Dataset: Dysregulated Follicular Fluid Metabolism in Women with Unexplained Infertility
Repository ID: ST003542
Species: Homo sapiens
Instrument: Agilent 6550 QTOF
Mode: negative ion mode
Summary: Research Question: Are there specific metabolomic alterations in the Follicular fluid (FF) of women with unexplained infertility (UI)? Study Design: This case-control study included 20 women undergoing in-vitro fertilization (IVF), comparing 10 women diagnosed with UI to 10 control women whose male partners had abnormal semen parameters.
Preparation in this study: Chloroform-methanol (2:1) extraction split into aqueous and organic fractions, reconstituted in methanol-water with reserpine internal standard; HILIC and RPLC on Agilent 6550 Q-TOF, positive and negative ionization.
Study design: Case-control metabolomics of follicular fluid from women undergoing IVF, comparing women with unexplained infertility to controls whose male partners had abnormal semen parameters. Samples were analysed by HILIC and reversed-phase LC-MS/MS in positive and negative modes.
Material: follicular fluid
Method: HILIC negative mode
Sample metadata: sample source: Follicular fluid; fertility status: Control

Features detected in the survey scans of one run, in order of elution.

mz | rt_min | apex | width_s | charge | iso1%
206.9840 | 22.02 | 8.7e2 | 41 | - | -
833.0215 | 22.02 | 8.6e2 | 36 | - | -
357.0880 | 22.10 | 1.8e3 | 22 | - | -
578.9916 | 22.10 | 8.2e2 | 32 | - | -
414.9939 | 22.10 | 8.1e2 | 19 | - | -
548.9919 | 22.10 | 7.4e2 | 21 | - | -
275.0420 | 22.14 | 1.3e3 | 17 | - | -
295.1302 | 22.14 | 1.1e3 | 24 | - | -
871.0199 | 22.14 | 9.1e2 | 31 | - | -
817.0096 | 22.14 | 8.7e2 | 29 | - | -
641.0007 | 22.14 | 8.6e2 | 21 | - | -
646.9993 | 22.14 | 8.5e2 | 22 | - | -
805.0066 | 22.14 | 7.6e2 | 23 | - | -
213.0054 | 22.14 | 7.6e2 | 14 | - | -
237.0698 | 22.16 | 1.2e3 | 19 | - | -
373.0774 | 22.16 | 9.9e2 | 19 | - | -
289.0627 | 22.16 | 9.7e2 | 53 | - | -
558.9998 | 22.16 | 9.6e2 | 28 | - | -
657.0026 | 22.16 | 8.8e2 | 54 | - | -
667.0034 | 22.16 | 8.5e2 | 17 | - | -
785.0172 | 22.16 | 8.4e2 | 53 | - | -
841.0190 | 22.16 | 8.4e2 | 32 | - | -
637.0020 | 22.16 | 8.3e2 | 54 | - | -
687.0079 | 22.16 | 7.7e2 | 24 | - | -
697.0010 | 22.16 | 7.7e2 | 14 | - | -
566.9991 | 22.16 | 7.6e2 | 27 | - | -
340.9785 | 22.16 | 7.4e2 | 24 | - | -
124.9882 | 22.16 | 7.4e2 | 17 | - | -
626.9992 | 22.16 | 7.3e2 | 37 | - | -
213.9582 | 22.17 | 1.5e3 | 13 | - | -
630.9969 | 22.17 | 9.8e2 | 45 | - | -
965.0192 | 22.17 | 8.5e2 | 62 | - | -
663.0026 | 22.17 | 8.4e2 | 54 | - | -
681.0001 | 22.17 | 8.1e2 | 18 | - | -
754.9975 | 22.17 | 8.0e2 | 34 | - | -
648.9964 | 22.17 | 7.8e2 | 21 | - | -
596.9898 | 22.17 | 7.8e2 | 20 | - | -
510.9960 | 22.17 | 7.3e2 | 31 | - | -
969.0278 | 22.17 | 7.1e2 | 12 | - | -
352.9947 | 22.21 | 9.3e2 | 35 | - | -
871.0115 | 22.21 | 8.9e2 | 16 | - | -
891.0062 | 22.21 | 8.7e2 | 29 | - | -
610.9964 | 22.21 | 8.6e2 | 40 | - | -
442.0974 | 22.21 | 8.5e2 | 79 | - | -
727.0093 | 22.21 | 8.3e2 | 61 | - | -
304.9833 | 22.21 | 8.1e2 | 21 | - | -
546.9965 | 22.21 | 7.0e2 | 24 | - | -
207.0014 | 22.21 | 6.0e2 | 24 | - | -
733.0125 | 22.28 | 9.8e2 | 20 | - | -
140.9854 | 22.28 | 9.7e2 | 22 | - | -
238.9890 | 22.28 | 9.3e2 | 26 | - | -
855.0119 | 22.28 | 8.7e2 | 51 | - | -
789.0046 | 22.28 | 8.3e2 | 30 | - | -
516.9982 | 22.28 | 8.2e2 | 40 | - | -
599.0001 | 22.28 | 7.9e2 | 15 | - | -
420.9885 | 22.28 | 7.3e2 | 36 | - | -
594.9887 | 22.28 | 7.1e2 | 23 | - | -
905.0120 | 22.32 | 9.0e2 | 17 | - | -
903.0150 | 22.32 | 8.8e2 | 29 | - | -
971.0165 | 22.32 | 8.0e2 | 38 | - | -
480.9947 | 22.32 | 7.4e2 | 22 | - | -
554.9926 | 22.32 | 7.2e2 | 23 | - | -
236.0954 | 22.32 | 7.1e2 | 25 | - | -
251.0283 | 22.34 | 1.2e3 | 34 | - | -
388.9806 | 22.34 | 1.0e3 | 32 | - | -
303.1931 | 22.34 | 8.9e2 | 13 | - | -
677.0011 | 22.34 | 8.5e2 | 22 | - | -
568.9999 | 22.34 | 7.7e2 | 22 | - | -
310.9889 | 22.34 | 7.5e2 | 39 | - | -
722.9985 | 22.34 | 7.5e2 | 13 | - | -
765.0168 | 22.34 | 7.4e2 | 21 | - | -
182.9888 | 22.35 | 1.2e3 | 33 | - | -
154.9901 | 22.35 | 1.0e3 | 25 | - | -
665.0078 | 22.35 | 8.8e2 | 48 | - | -
558.9920 | 22.35 | 7.8e2 | 13 | - | -
749.0041 | 22.35 | 7.7e2 | 39 | - | -
330.0792 | 22.35 | 7.6e2 | 22 | - | -
383.3437 | 22.35 | 7.3e2 | 26 | - | -
540.9934 | 22.35 | 7.1e2 | 21 | - | -
188.9890 | 22.35 | 6.9e2 | 24 | - | -
536.9952 | 22.35 | 6.9e2 | 29 | - | -
126.0270 | 22.35 | 6.1e2 | 8 | - | -
275.1615 | 22.37 | 1.7e3 | 78 | - | -
261.0488 | 22.37 | 9.5e2 | 33 | - | -
552.9924 | 22.37 | 7.9e2 | 10 | - | -
492.9920 | 22.37 | 7.9e2 | 13 | - | -
441.1868 | 22.37 | 7.7e2 | 15 | - | -
288.9873 | 22.37 | 7.5e2 | 23 | - | -
967.0356 | 22.37 | 7.3e2 | 23 | - | -
943.0240 | 22.39 | 9.2e2 | 36 | - | -
867.0128 | 22.39 | 8.0e2 | 52 | - | -
694.9985 | 22.39 | 7.9e2 | 51 | - | -
325.0496 | 22.39 | 6.1e2 | 12 | - | -
464.9916 | 22.46 | 9.2e2 | 26 | - | -
230.9843 | 22.46 | 8.6e2 | 34 | - | -
901.0154 | 22.46 | 8.3e2 | 17 | - | -
462.9943 | 22.46 | 8.1e2 | 24 | - | -
524.9932 | 22.46 | 8.0e2 | 24 | - | -
571.0001 | 22.46 | 7.9e2 | 26 | - | -
416.9999 | 22.46 | 7.5e2 | 11 | - | -
